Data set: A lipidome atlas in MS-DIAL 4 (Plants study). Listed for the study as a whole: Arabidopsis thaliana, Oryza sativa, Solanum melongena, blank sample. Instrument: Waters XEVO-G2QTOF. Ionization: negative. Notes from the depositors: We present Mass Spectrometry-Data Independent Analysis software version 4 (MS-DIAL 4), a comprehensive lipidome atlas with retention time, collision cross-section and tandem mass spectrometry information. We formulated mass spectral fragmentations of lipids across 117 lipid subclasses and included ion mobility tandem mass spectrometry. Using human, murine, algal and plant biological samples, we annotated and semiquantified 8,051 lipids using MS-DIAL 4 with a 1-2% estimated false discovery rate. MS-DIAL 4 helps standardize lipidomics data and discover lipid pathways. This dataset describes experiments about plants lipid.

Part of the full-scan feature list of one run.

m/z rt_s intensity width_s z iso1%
256.954 9 7.4e2 3 - -
221.841 10 7.3e2 2 - -
221.843 10 7.4e2 7 - -
219.844 10 1.1e3 6 - -
210.952 12 8.0e2 5 - -
180.839 12 1.2e3 3 - -
272.959 13 1.0e3 1 - -
146.966 14 2.4e3 5 - -
640.154 14 7.0e3 7 1 29
593.154 14 3.0e3 7 1 27
577.157 15 1.8e4 7 1 30
158.977 15 3.0e3 9 - -
219.015 15 1.6e3 4 - -
162.941 15 1.5e3 5 - -
609.144 15 1.0e3 8 - -
385.117 15 8.8e2 5 - -
173.009 17 3.8e4 6 1 6
142.999 17 1.2e4 6 - -
112.988 17 6.8e3 6 1 7
289.073 17 6.8e3 7 1 20
129.020 17 3.6e3 6 - -
175.022 17 2.7e3 5 - -
174.956 17 2.3e3 7 - -
111.008 17 1.9e3 6 - -
463.087 17 1.2e3 7 - -
623.164 17 1.2e3 7 - -
287.057 17 1.2e3 5 - -
115.004 17 1.1e3 7 - -
282.047 19 4.1e3 6 - -
510.089 19 2.8e3 7 - -
208.986 19 1.5e3 5 - -
415.197 19 1.1e3 5 - -
447.094 20 8.2e3 8 1 27
255.029 20 2.9e3 6 - -
226.997 20 2.7e3 5 - -
117.020 20 2.2e3 6 - -
613.135 20 1.2e3 7 - -
675.300 20 1.1e3 7 - -
661.286 20 9.5e2 8 - -
228.994 20 9.3e2 8 - -
483.072 21 1.2e3 3 - -
180.841 21 1.4e3 19 - -
176.844 23 1.9e3 10 - -
178.842 24 3.1e3 84 - -
178.978 24 7.6e2 4 - -
206.973 26 7.8e2 7 - -
221.842 28 9.3e2 5 - -
255.822 30 8.4e2 9 - -
257.820 31 1.1e3 5 - -
221.845 35 8.8e2 7 - -
255.825 36 8.6e2 5 - -
257.822 38 7.8e2 16 - -
180.840 40 1.2e3 33 - -
221.845 42 9.6e2 6 - -
144.924 44 8.7e2 20 - -
221.842 45 1.0e3 10 - -
255.821 53 9.8e2 2 - -
221.842 56 1.0e3 14 - -
257.818 57 7.5e2 4 - -
221.845 59 9.6e2 3 - -
531.283 61 8.8e2 6 - -
255.824 62 7.8e2 14 - -
255.822 70 8.2e2 4 - -
221.845 72 7.1e2 2 - -
255.826 73 7.3e2 4 - -
721.368 74 7.1e2 3 - -
221.842 75 1.3e3 3 - -
255.822 76 7.6e2 3 - -
445.239 77 1.0e3 3 - -
219.846 77 1.4e3 46 - -
257.819 79 8.9e2 4 - -
255.825 80 7.3e2 3 - -
819.456 80 3.1e3 5 - -
836.439 80 8.9e2 2 - -
255.822 80 8.1e2 6 - -
820.459 81 1.5e3 6 - -
809.432 81 8.3e2 5 - -
1009.537 83 8.7e2 4 - -
257.819 84 7.4e2 4 - -
144.924 85 9.2e2 24 - -
255.826 86 8.8e2 6 - -
559.311 90 1.1e3 2 1 39
255.823 90 9.8e2 4 - -
257.821 91 7.4e2 4 - -
559.318 91 1.2e3 2 - -
447.256 94 1.8e3 4 - -
559.314 95 1.5e3 5 1 33
255.823 96 9.6e2 16 - -
257.820 97 7.7e2 10 - -
476.279 98 8.6e2 4 - -
221.842 98 9.9e2 5 - -
847.488 99 1.2e3 3 1 60
772.495 101 9.4e2 2 1 37
770.497 102 2.0e3 3 1 56
797.518 102 8.8e2 5 - -
485.285 108 2.3e3 4 1 36
257.820 111 9.2e2 12 - -
180.840 111 1.3e3 20 - -
221.842 112 8.8e2 10 - -
219.845 112 1.4e3 6 - -
255.825 112 1.2e3 5 - -
250.189 113 1.1e3 3 - -
613.235 113 8.6e2 3 1 37
249.186 113 7.4e3 3 1 16
349.114 113 1.4e3 4 - -
350.117 113 9.2e2 3 1 32
368.088 113 7.6e2 2 - -
378.112 114 1.3e3 2 - -
452.279 115 1.4e3 3 - -
144.924 115 1.1e3 9 - -
221.839 116 9.0e2 5 - -
397.266 117 7.5e2 3 - -
180.840 118 1.1e3 11 - -
476.122 119 9.2e2 4 1 33
514.098 120 7.8e2 2 - -
397.261 120 9.1e2 5 1 30
219.845 124 1.2e3 9 - -
257.820 124 7.8e2 7 - -
255.820 125 9.0e2 3 1 15
610.374 128 2.0e4 4 1 35
600.342 128 1.2e3 4 1 30
493.294 129 2.5e3 4 1 25
678.361 129 7.2e2 4 - -
673.252 130 1.1e3 3 - -
473.282 131 1.7e3 3 1 31
257.822 131 7.1e2 3 - -
255.823 133 1.1e3 12 - -
221.842 134 8.2e2 12 - -
219.845 136 1.3e3 24 - -
399.276 137 1.5e3 3 1 29
660.425 137 1.2e3 2 - -
480.133 137 8.8e2 2 - -
478.134 137 8.7e2 3 - -
389.251 137 8.6e2 3 1 24
389.248 138 8.3e2 3 1 25
516.110 138 7.3e2 3 - -
100.934 138 3.9e3 81 - -
180.840 138 1.1e3 18 - -
591.264 140 7.4e2 2 - -
770.463 140 1.2e3 4 - -
771.465 141 7.6e2 2 - -
378.151 143 1.7e3 4 - -
257.820 143 1.1e3 18 - -
277.218 144 2.2e4 3 1 22
377.141 144 2.3e3 3 - -
498.069 144 1.2e3 4 - -
438.061 144 1.1e3 4 - -
406.147 144 8.8e2 5 - -
440.059 144 7.6e2 4 - -
396.115 144 1.2e3 4 - -
255.824 144 1.2e3 7 - -
500.065 144 7.8e2 3 - -
782.456 146 1.0e3 4 - -
645.416 146 7.6e3 4 1 41
635.388 146 1.5e3 4 - -
662.404 147 1.3e3 4 - -
805.471 148 1.2e3 3 1 36
636.422 148 2.5e3 3 - -
746.460 151 3.0e3 3 1 38
180.841 152 9.2e2 1 - -
636.399 152 7.6e2 2 - -
652.419 152 2.1e3 3 1 36
635.394 153 1.8e3 4 - -
219.848 155 7.6e2 1 - -
634.409 156 1.8e3 3 - -
796.475 156 8.4e2 3 1 54
180.841 156 9.4e2 5 - -
829.478 156 9.0e2 3 - -
755.452 157 1.1e3 2 1 58
784.480 158 2.2e3 3 - -
813.451 161 1.1e3 5 1 52
807.489 161 3.6e3 6 1 52
823.485 161 2.0e3 3 - -
379.158 161 2.0e3 3 - -
824.486 161 1.9e3 4 1 42
797.456 161 1.8e3 5 1 42
380.164 161 1.4e3 3 1 19
219.845 161 9.2e2 8 - -
858.551 161 7.3e2 3 - -
279.233 162 2.1e4 3 1 20
398.132 162 1.3e3 3 - -
408.167 162 7.4e2 4 1 40
1013.568 164 1.4e3 4 - -
967.566 164 7.1e2 4 1 67
997.569 165 1.3e3 5 1 64
1014.573 165 8.7e2 4 - -
144.922 167 9.1e2 3 - -
219.846 167 8.1e2 5 - -
798.499 168 1.1e3 1 - -
760.477 169 4.2e3 3 1 46
798.484 169 8.3e2 2 - -
355.322 169 1.3e3 3 - -
757.463 170 7.7e2 3 1 57
144.924 170 9.0e2 14 - -
856.536 170 7.8e2 3 - -
830.510 172 7.6e2 2 1 53
944.591 173 1.4e3 2 - -
384.156 174 7.3e2 4 - -
355.157 175 1.5e3 4 - -
255.233 175 7.3e3 2 1 14
